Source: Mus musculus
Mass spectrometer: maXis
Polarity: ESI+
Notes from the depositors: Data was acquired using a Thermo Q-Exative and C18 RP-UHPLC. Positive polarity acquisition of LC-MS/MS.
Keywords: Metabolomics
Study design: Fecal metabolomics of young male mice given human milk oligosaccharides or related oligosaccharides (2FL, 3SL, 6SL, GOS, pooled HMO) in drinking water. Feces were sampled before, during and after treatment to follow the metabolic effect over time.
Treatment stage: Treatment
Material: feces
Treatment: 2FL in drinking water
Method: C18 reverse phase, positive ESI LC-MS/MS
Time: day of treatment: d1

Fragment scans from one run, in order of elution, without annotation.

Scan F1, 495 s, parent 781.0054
mz <- c(84.058, 117.093, 133.097, 175.133, 180.088, 215.186, 253.144, 313.186, 341.175, 447.286, 534.751, 581.346, 603.413, 694.095, 751.504, 751.999, 778.507, 781.003)
intensity <- c(5, 10, 4, 9, 4, 5, 5, 4, 4, 4, 5, 4, 5, 5, 5, 7, 5, 100)

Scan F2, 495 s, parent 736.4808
mz <- c(99.081, 117.090, 175.131, 244.170, 311.133, 329.050, 347.176, 348.167, 521.815, 530.818, 598.783, 619.309, 700.452, 707.466, 707.974, 719.475, 725.469, 736.476)
intensity <- c(3, 7, 3, 2, 3, 3, 3, 3, 2, 2, 2, 2, 2, 3, 4, 3, 3, 100)

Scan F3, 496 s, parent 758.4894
mz <- c(115.079, 117.092, 188.096, 277.217, 291.215, 313.196, 377.147, 389.248, 448.296, 464.000, 623.348, 641.424, 725.974, 729.488, 729.992, 730.480, 739.276, 758.489)
intensity <- c(2, 2, 2, 2, 2, 3, 2, 3, 3, 2, 4, 2, 2, 4, 3, 4, 3, 100)

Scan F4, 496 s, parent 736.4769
mz <- c(103.042, 108.083, 115.098, 117.090, 175.133, 234.181, 252.143, 255.149, 371.245, 485.369, 551.148, 625.852, 667.431, 707.469, 707.976, 709.023, 733.440, 736.476)
intensity <- c(1, 2, 2, 4, 3, 1, 1, 2, 1, 2, 2, 2, 2, 2, 4, 2, 2, 100)

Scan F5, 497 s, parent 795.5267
mz <- c(108.087, 116.922, 117.089, 144.081, 216.144, 263.251, 389.301, 420.081, 459.834, 546.496, 659.286, 661.275, 765.512, 774.786, 780.740, 791.493, 791.992, 795.524)
intensity <- c(5, 3, 6, 4, 3, 4, 3, 3, 3, 4, 10, 5, 5, 3, 4, 3, 4, 100)

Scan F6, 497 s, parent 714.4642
mz <- c(93.872, 103.040, 108.083, 115.074, 117.090, 147.098, 158.960, 173.114, 175.133, 348.893, 477.255, 535.307, 678.449, 681.432, 685.459, 686.482, 711.142, 714.463)
intensity <- c(2, 3, 3, 3, 6, 3, 2, 3, 3, 4, 3, 2, 3, 2, 4, 2, 2, 100)

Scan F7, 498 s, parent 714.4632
mz <- c(108.085, 117.092, 157.122, 172.093, 175.135, 361.176, 419.224, 477.271, 627.380, 659.272, 678.503, 678.938, 679.465, 685.453, 685.958, 686.459, 711.421, 714.462)
intensity <- c(3, 5, 2, 2, 2, 3, 2, 1, 1, 1, 1, 2, 2, 2, 2, 2, 2, 100)

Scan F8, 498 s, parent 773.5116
mz <- c(117.091, 159.130, 226.955, 235.068, 241.126, 255.157, 294.937, 300.881, 301.216, 380.871, 393.166, 491.163, 590.295, 708.489, 736.474, 761.327, 770.818, 773.513)
intensity <- c(4, 3, 5, 3, 3, 3, 3, 3, 3, 4, 3, 3, 3, 3, 3, 3, 3, 100)

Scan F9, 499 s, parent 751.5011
mz <- c(108.085, 117.093, 121.106, 132.058, 151.084, 186.116, 321.032, 374.692, 377.222, 430.849, 552.349, 686.913, 714.461, 715.463, 747.469, 747.972, 748.462, 751.500)
intensity <- c(2, 4, 2, 2, 2, 2, 2, 3, 3, 2, 3, 2, 3, 3, 4, 6, 5, 100)

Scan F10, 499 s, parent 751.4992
mz <- c(99.079, 101.098, 117.095, 131.070, 178.109, 213.127, 274.125, 447.782, 479.244, 533.006, 609.380, 660.399, 714.478, 714.975, 715.955, 747.958, 748.455, 751.499)
intensity <- c(2, 2, 5, 6, 3, 2, 3, 3, 3, 2, 4, 3, 3, 3, 4, 4, 3, 100)

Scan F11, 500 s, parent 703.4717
mz <- c(103.037, 117.092, 147.067, 172.088, 205.105, 255.151, 361.179, 372.245, 477.271, 535.306, 536.303, 593.349, 651.384, 659.285, 660.292, 661.295, 700.428, 700.919)
intensity <- c(74, 83, 39, 34, 55, 40, 35, 44, 98, 66, 41, 41, 67, 100, 38, 40, 45, 42)

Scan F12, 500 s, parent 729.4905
mz <- c(87.045, 108.083, 115.077, 117.090, 131.069, 157.123, 210.082, 255.157, 306.283, 333.199, 457.115, 681.427, 692.455, 692.949, 722.041, 726.447, 726.959, 729.485)
intensity <- c(4, 4, 4, 4, 2, 5, 2, 2, 3, 2, 2, 4, 3, 4, 2, 4, 3, 100)

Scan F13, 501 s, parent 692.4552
mz <- c(87.045, 99.081, 104.046, 115.077, 166.102, 175.133, 313.203, 317.161, 371.243, 376.208, 447.298, 491.290, 607.372, 663.453, 663.951, 664.458, 665.411, 692.453)
intensity <- c(2, 1, 1, 1, 1, 1, 1, 1, 1, 1, 1, 2, 1, 2, 2, 2, 1, 100)

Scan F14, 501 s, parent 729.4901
mz <- c(90.976, 118.095, 131.072, 133.087, 313.202, 322.068, 327.219, 333.186, 391.239, 449.277, 565.359, 690.871, 692.445, 692.955, 709.456, 725.955, 727.390, 729.490)
intensity <- c(2, 4, 2, 3, 2, 3, 3, 2, 4, 2, 2, 2, 6, 4, 3, 4, 2, 100)

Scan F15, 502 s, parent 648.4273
mz <- c(98.981, 131.070, 137.067, 295.198, 301.212, 327.219, 336.180, 348.279, 372.220, 373.226, 447.300, 561.651, 587.065, 612.413, 612.919, 613.426, 646.427, 648.427)
intensity <- c(6, 9, 6, 6, 8, 7, 6, 6, 6, 7, 10, 6, 7, 29, 34, 13, 7, 100)

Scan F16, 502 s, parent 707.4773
mz <- c(97.072, 108.086, 165.106, 166.094, 177.112, 194.120, 301.210, 348.215, 523.500, 645.422, 650.097, 670.441, 676.980, 694.309, 695.463, 703.942, 705.478, 707.477)
intensity <- c(2, 4, 3, 2, 2, 2, 3, 2, 3, 2, 2, 3, 2, 2, 2, 4, 4, 100)

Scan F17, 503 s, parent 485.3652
mz <- c(104.077, 155.090, 191.183, 233.076, 239.142, 246.243, 313.202, 313.258, 383.292, 388.012, 410.150, 439.209, 440.155, 463.248, 482.367, 483.385, 483.449, 485.365)
intensity <- c(4, 6, 4, 6, 5, 4, 4, 4, 4, 5, 4, 5, 5, 4, 7, 13, 4, 100)

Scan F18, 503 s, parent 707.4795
mz <- c(109.906, 117.091, 118.096, 135.081, 155.085, 161.116, 233.178, 301.208, 311.066, 346.224, 379.284, 381.710, 448.302, 639.397, 670.832, 670.953, 705.482, 707.480)
intensity <- c(3, 3, 2, 2, 3, 2, 4, 3, 2, 2, 3, 2, 3, 3, 2, 4, 8, 100)

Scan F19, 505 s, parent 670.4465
mz <- c(99.081, 186.125, 343.226, 371.243, 389.218, 389.255, 417.772, 447.262, 447.294, 505.302, 574.410, 641.446, 641.948, 642.451, 642.949, 651.432, 667.401, 670.447)
intensity <- c(2, 3, 2, 2, 3, 2, 2, 3, 2, 2, 2, 6, 6, 3, 3, 2, 3, 100)

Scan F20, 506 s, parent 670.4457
mz <- c(117.057, 117.092, 186.127, 331.175, 389.225, 439.286, 447.300, 491.311, 535.346, 610.746, 621.378, 641.440, 641.949, 642.438, 662.616, 662.821, 667.969, 670.445)
intensity <- c(3, 1, 2, 1, 2, 1, 1, 2, 2, 1, 2, 6, 3, 3, 1, 1, 1, 100)

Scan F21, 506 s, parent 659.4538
mz <- c(117.056, 117.091, 133.084, 175.101, 175.134, 197.116, 233.143, 273.135, 331.173, 331.211, 389.221, 389.254, 430.277, 447.261, 505.311, 564.359, 621.386, 622.385)
intensity <- c(74, 36, 53, 36, 36, 38, 37, 57, 51, 38, 100, 37, 36, 82, 71, 45, 36, 49)

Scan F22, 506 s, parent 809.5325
mz <- c(101.066, 166.098, 177.102, 252.187, 348.274, 359.927, 391.219, 447.346, 485.332, 492.285, 585.392, 639.406, 697.445, 780.530, 781.129, 806.508, 807.518, 809.534)
intensity <- c(4, 5, 3, 4, 4, 4, 3, 4, 4, 4, 4, 5, 6, 3, 4, 3, 4, 100)

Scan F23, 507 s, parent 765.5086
mz <- c(79.071, 87.045, 99.081, 103.040, 108.087, 115.078, 117.090, 157.126, 175.136, 360.930, 463.259, 637.379, 695.431, 729.995, 736.494, 737.011, 756.483, 765.504)
intensity <- c(3, 2, 3, 2, 2, 2, 5, 4, 3, 2, 2, 3, 2, 2, 3, 4, 2, 100)

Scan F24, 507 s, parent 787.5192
mz <- c(87.049, 108.087, 115.077, 116.068, 117.094, 147.054, 233.183, 333.159, 371.180, 389.254, 437.124, 535.355, 623.368, 758.516, 759.016, 760.016, 786.018, 787.518)
intensity <- c(3, 4, 2, 2, 3, 2, 3, 3, 2, 2, 3, 2, 3, 4, 3, 3, 3, 100)

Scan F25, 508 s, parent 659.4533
mz <- c(117.056, 117.091, 184.984, 186.126, 215.130, 233.880, 274.217, 300.220, 313.168, 375.241, 389.255, 447.265, 505.314, 563.391, 600.908, 621.410, 635.412, 657.389)
intensity <- c(100, 38, 51, 35, 33, 35, 32, 31, 35, 44, 43, 74, 55, 32, 36, 67, 34, 48)

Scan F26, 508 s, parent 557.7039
mz <- c(89.064, 90.057, 133.087, 234.921, 240.916, 297.203, 301.214, 301.282, 349.179, 354.085, 389.243, 403.236, 418.257, 425.785, 506.353, 543.945, 556.015, 557.698)
intensity <- c(17, 21, 16, 17, 29, 16, 79, 17, 19, 16, 21, 19, 29, 17, 20, 17, 17, 100)

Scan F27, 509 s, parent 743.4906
mz <- c(103.041, 108.087, 117.091, 175.133, 233.170, 361.192, 374.218, 389.249, 477.272, 593.353, 621.419, 651.391, 714.505, 714.991, 715.497, 728.766, 741.506, 743.489)
intensity <- c(1, 4, 4, 3, 2, 1, 1, 1, 2, 2, 2, 1, 3, 2, 1, 1, 1, 100)

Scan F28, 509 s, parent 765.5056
mz <- c(102.991, 103.039, 108.084, 117.092, 215.142, 233.174, 347.174, 352.257, 487.326, 507.313, 598.900, 736.500, 737.003, 737.518, 753.476, 762.958, 763.465, 765.504)
intensity <- c(2, 2, 2, 4, 2, 3, 2, 2, 2, 2, 2, 5, 3, 2, 2, 2, 2, 100)

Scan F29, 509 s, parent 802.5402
mz <- c(97.065, 117.091, 157.106, 173.100, 175.135, 220.939, 327.225, 347.278, 389.243, 505.334, 537.330, 667.426, 766.005, 766.080, 777.972, 780.530, 799.532, 802.540)
intensity <- c(3, 4, 2, 2, 4, 2, 3, 2, 3, 2, 2, 3, 2, 2, 2, 2, 4, 100)

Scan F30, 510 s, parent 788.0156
mz <- c(117.094, 173.110, 175.134, 186.126, 191.094, 313.198, 315.185, 371.240, 389.254, 390.254, 406.332, 407.340, 479.276, 505.333, 590.783, 754.998, 759.003, 788.017)
intensity <- c(9, 7, 9, 6, 7, 10, 7, 7, 10, 7, 16, 7, 8, 8, 7, 7, 10, 100)

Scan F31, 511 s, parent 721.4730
mz <- c(103.040, 108.088, 117.091, 157.123, 175.133, 186.122, 375.193, 433.239, 447.290, 549.333, 692.472, 692.970, 693.472, 718.446, 718.784, 719.100, 719.492, 721.473)
intensity <- c(2, 1, 4, 2, 2, 2, 2, 2, 1, 1, 3, 4, 2, 2, 2, 1, 1, 100)

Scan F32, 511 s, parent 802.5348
mz <- c(108.088, 175.133, 216.141, 260.161, 266.925, 305.152, 343.096, 425.150, 477.206, 586.699, 653.419, 751.019, 765.503, 796.199, 799.020, 800.492, 801.025, 802.533)
intensity <- c(4, 4, 4, 5, 6, 5, 5, 4, 4, 4, 4, 4, 4, 5, 5, 4, 4, 100)

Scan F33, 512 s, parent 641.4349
mz <- c(108.085, 117.090, 183.064, 233.177, 235.730, 291.216, 313.200, 331.212, 371.245, 389.254, 445.283, 447.296, 467.304, 580.714, 620.729, 621.404, 639.385, 641.435)
intensity <- c(1, 2, 1, 2, 1, 1, 2, 2, 1, 2, 1, 2, 2, 2, 1, 2, 1, 100)

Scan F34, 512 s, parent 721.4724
mz <- c(108.084, 117.093, 144.072, 175.130, 197.112, 208.118, 317.152, 375.200, 389.251, 433.251, 492.285, 549.315, 665.408, 692.469, 692.957, 693.476, 719.424, 721.471)
intensity <- c(2, 3, 2, 2, 2, 2, 2, 2, 2, 2, 2, 3, 3, 4, 3, 4, 2, 100)

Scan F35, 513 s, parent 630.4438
mz <- c(117.091, 175.134, 255.156, 313.198, 327.226, 331.207, 361.209, 389.250, 390.254, 419.255, 445.271, 447.287, 448.296, 449.274, 505.338, 563.375, 621.418, 622.432)
intensity <- c(60, 20, 30, 75, 26, 49, 25, 92, 23, 34, 26, 100, 23, 21, 70, 51, 84, 30)

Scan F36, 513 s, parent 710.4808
mz <- c(103.038, 115.074, 117.090, 144.071, 219.124, 317.157, 331.208, 375.199, 433.242, 489.272, 491.288, 549.318, 553.424, 607.371, 641.442, 654.425, 665.416, 708.786)
intensity <- c(100, 49, 70, 57, 65, 65, 49, 56, 72, 61, 55, 97, 47, 72, 45, 44, 64, 73)

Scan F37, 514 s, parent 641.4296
mz <- c(117.087, 175.129, 325.164, 331.211, 389.256, 437.182, 447.288, 448.280, 505.324, 506.327, 551.341, 563.375, 570.750, 610.039, 621.412, 621.578, 639.408, 641.430)
intensity <- c(2, 2, 1, 2, 2, 1, 2, 1, 5, 1, 1, 1, 1, 1, 1, 1, 1, 100)

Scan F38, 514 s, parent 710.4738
mz <- c(99.078, 115.072, 175.133, 179.098, 233.178, 301.206, 302.215, 313.195, 325.215, 373.225, 375.203, 445.284, 447.273, 477.304, 607.364, 665.403, 666.392, 706.937)
intensity <- c(65, 71, 44, 69, 40, 53, 45, 40, 49, 51, 45, 51, 43, 46, 100, 54, 47, 59)

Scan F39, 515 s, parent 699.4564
mz <- c(99.082, 157.119, 177.108, 301.134, 331.208, 389.214, 447.250, 477.307, 582.171, 594.389, 621.383, 639.438, 639.748, 670.448, 670.952, 671.458, 691.746, 699.453)
intensity <- c(3, 4, 3, 3, 3, 5, 4, 3, 3, 2, 3, 4, 5, 7, 6, 3, 3, 100)

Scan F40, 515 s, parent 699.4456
mz <- c(116.075, 117.089, 158.959, 175.128, 327.222, 331.163, 361.212, 389.236, 447.255, 447.296, 477.278, 505.308, 639.403, 639.762, 670.443, 670.938, 671.433, 699.446)
intensity <- c(2, 2, 2, 2, 2, 2, 2, 5, 2, 2, 2, 3, 2, 2, 8, 5, 2, 100)

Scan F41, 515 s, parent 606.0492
mz <- c(133.081, 134.090, 157.117, 178.116, 313.189, 327.222, 387.320, 389.239, 411.731, 448.285, 469.851, 519.298, 548.314, 551.362, 603.400, 603.684, 604.037, 606.047)
intensity <- c(10, 7, 6, 6, 8, 9, 6, 6, 7, 6, 7, 7, 6, 7, 7, 7, 11, 100)

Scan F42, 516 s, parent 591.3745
mz <- c(79.056, 115.073, 195.134, 305.153, 321.231, 389.246, 447.295, 447.751, 476.275, 495.264, 505.317, 549.353, 567.323, 586.789, 588.684, 589.019, 589.370, 591.374)
intensity <- c(8, 14, 11, 8, 7, 8, 11, 9, 11, 15, 8, 10, 12, 7, 13, 13, 16, 100)

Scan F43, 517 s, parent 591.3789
mz <- c(187.114, 308.234, 331.203, 389.250, 394.224, 407.181, 446.282, 447.286, 487.324, 515.744, 554.367, 567.329, 567.373, 586.371, 588.705, 589.350, 589.420, 591.377)
intensity <- c(4, 4, 5, 4, 5, 5, 4, 7, 4, 5, 4, 5, 4, 5, 4, 5, 4, 100)

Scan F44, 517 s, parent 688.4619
mz <- c(117.053, 117.094, 175.091, 175.132, 233.175, 255.160, 331.177, 389.208, 390.244, 445.235, 447.251, 447.300, 505.298, 563.333, 619.359, 621.373, 669.759, 684.760)
intensity <- c(53, 38, 37, 57, 54, 33, 45, 57, 39, 42, 100, 38, 100, 29, 29, 86, 35, 37)

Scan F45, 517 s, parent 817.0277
mz <- c(108.088, 117.090, 175.129, 233.169, 255.146, 313.200, 331.209, 333.151, 429.290, 505.333, 680.765, 719.511, 739.433, 773.442, 788.006, 797.488, 815.516, 817.029)
intensity <- c(3, 7, 4, 3, 3, 3, 2, 3, 3, 4, 3, 3, 3, 3, 3, 3, 4, 100)

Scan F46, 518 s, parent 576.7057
mz <- c(121.101, 155.094, 175.130, 301.139, 313.196, 331.208, 350.191, 358.190, 371.232, 381.288, 389.249, 437.187, 451.241, 465.265, 563.690, 574.010, 574.779, 576.703)
intensity <- c(7, 7, 9, 8, 12, 7, 8, 6, 9, 9, 7, 7, 11, 8, 7, 10, 7, 100)

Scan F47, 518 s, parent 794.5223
mz <- c(103.039, 108.086, 117.093, 175.134, 233.175, 313.198, 331.214, 347.180, 447.293, 753.454, 757.514, 765.503, 766.008, 768.080, 791.850, 792.206, 792.529, 794.523)
intensity <- c(2, 2, 2, 2, 2, 2, 2, 2, 3, 2, 1, 3, 4, 1, 2, 2, 2, 100)

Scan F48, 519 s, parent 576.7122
mz <- c(107.050, 110.070, 150.143, 161.019, 256.892, 301.211, 327.226, 429.279, 447.294, 448.297, 476.295, 496.324, 505.332, 509.298, 534.337, 561.160, 567.338, 576.711)
intensity <- c(6, 5, 5, 6, 6, 6, 7, 5, 9, 8, 5, 5, 9, 8, 9, 6, 6, 100)

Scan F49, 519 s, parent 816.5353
mz <- c(79.066, 87.045, 94.073, 233.177, 331.210, 389.249, 391.148, 447.295, 487.313, 653.406, 785.556, 787.529, 788.058, 788.531, 796.531, 797.491, 798.510, 816.535)
intensity <- c(4, 6, 3, 5, 5, 4, 4, 4, 4, 4, 4, 4, 4, 5, 3, 5, 3, 100)

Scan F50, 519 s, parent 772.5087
mz <- c(108.086, 117.089, 175.132, 234.189, 313.199, 331.211, 361.178, 361.209, 701.482, 709.442, 743.497, 744.002, 744.507, 748.161, 764.009, 767.480, 770.606, 772.508)
intensity <- c(2, 3, 2, 1, 1, 3, 2, 2, 2, 1, 3, 2, 3, 2, 2, 1, 2, 100)

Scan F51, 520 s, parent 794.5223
mz <- c(99.079, 103.040, 108.090, 115.078, 117.090, 133.087, 215.157, 255.155, 405.209, 447.288, 609.407, 637.374, 667.418, 765.523, 766.024, 783.512, 792.985, 794.523)
intensity <- c(2, 2, 2, 2, 3, 2, 2, 2, 2, 2, 2, 2, 2, 2, 3, 2, 2, 100)

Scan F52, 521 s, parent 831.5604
mz <- c(99.080, 101.097, 117.092, 157.122, 158.102, 233.181, 389.257, 445.080, 449.276, 467.297, 505.346, 761.974, 776.158, 794.545, 827.530, 829.040, 829.536, 831.558)
intensity <- c(3, 3, 4, 4, 3, 4, 3, 3, 4, 4, 2, 3, 2, 3, 3, 2, 3, 100)

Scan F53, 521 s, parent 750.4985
mz <- c(117.091, 161.078, 175.134, 186.120, 205.107, 233.174, 389.254, 434.243, 688.458, 721.494, 721.989, 722.493, 747.481, 747.818, 748.155, 748.484, 748.817, 750.497)
intensity <- c(2, 1, 3, 2, 2, 2, 2, 2, 1, 3, 2, 2, 5, 10, 7, 3, 3, 100)

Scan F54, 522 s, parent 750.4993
mz <- c(117.091, 157.120, 175.133, 233.175, 375.198, 389.255, 398.303, 433.244, 447.288, 721.488, 722.007, 722.502, 747.489, 747.826, 748.154, 748.491, 748.826, 750.498)
intensity <- c(1, 2, 2, 2, 2, 1, 1, 2, 1, 5, 2, 2, 5, 6, 6, 3, 1, 100)

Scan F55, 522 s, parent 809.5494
mz <- c(151.086, 157.129, 173.126, 177.110, 215.150, 235.170, 255.153, 447.299, 505.345, 610.402, 727.994, 783.519, 801.790, 805.532, 806.015, 806.528, 807.084, 809.548)
intensity <- c(3, 3, 2, 2, 2, 2, 2, 3, 3, 2, 2, 5, 2, 2, 2, 3, 2, 100)

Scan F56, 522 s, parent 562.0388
mz <- c(89.061, 90.976, 103.041, 115.074, 140.033, 240.928, 367.721, 371.252, 389.234, 395.238, 420.994, 483.310, 497.324, 498.813, 556.824, 559.393, 560.029, 562.035)
intensity <- c(15, 18, 15, 15, 17, 20, 17, 15, 16, 18, 16, 16, 16, 16, 16, 20, 16, 100)

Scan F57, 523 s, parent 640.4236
mz <- c(117.091, 347.171, 389.256, 447.292, 454.186, 462.265, 546.422, 549.326, 580.723, 581.061, 585.387, 600.394, 621.429, 624.704, 625.400, 637.730, 638.062, 640.420)
intensity <- c(8, 6, 5, 14, 6, 6, 4, 5, 9, 7, 6, 9, 5, 4, 6, 5, 6, 100)

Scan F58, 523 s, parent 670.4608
mz <- c(99.084, 117.092, 175.136, 255.154, 291.212, 313.197, 389.251, 390.259, 447.298, 505.340, 563.381, 610.077, 610.739, 614.749, 621.078, 625.410, 667.421, 670.462)
intensity <- c(1, 1, 1, 1, 1, 1, 2, 1, 2, 2, 1, 1, 1, 1, 1, 1, 1, 100)

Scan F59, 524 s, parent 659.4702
mz <- c(117.093, 157.125, 233.175, 255.154, 313.202, 331.211, 331.261, 389.256, 429.285, 447.295, 448.307, 505.340, 506.337, 563.379, 564.381, 619.408, 621.423, 622.423)
intensity <- c(75, 29, 32, 35, 37, 52, 26, 90, 42, 100, 36, 81, 28, 69, 26, 29, 48, 79)

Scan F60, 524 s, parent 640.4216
mz <- c(138.010, 177.112, 188.100, 206.137, 283.263, 339.188, 389.260, 397.236, 426.753, 447.301, 505.344, 580.048, 581.402, 583.340, 637.404, 637.745, 638.405, 640.423)
intensity <- c(7, 12, 10, 7, 6, 9, 12, 10, 10, 7, 6, 9, 9, 8, 8, 7, 8, 100)
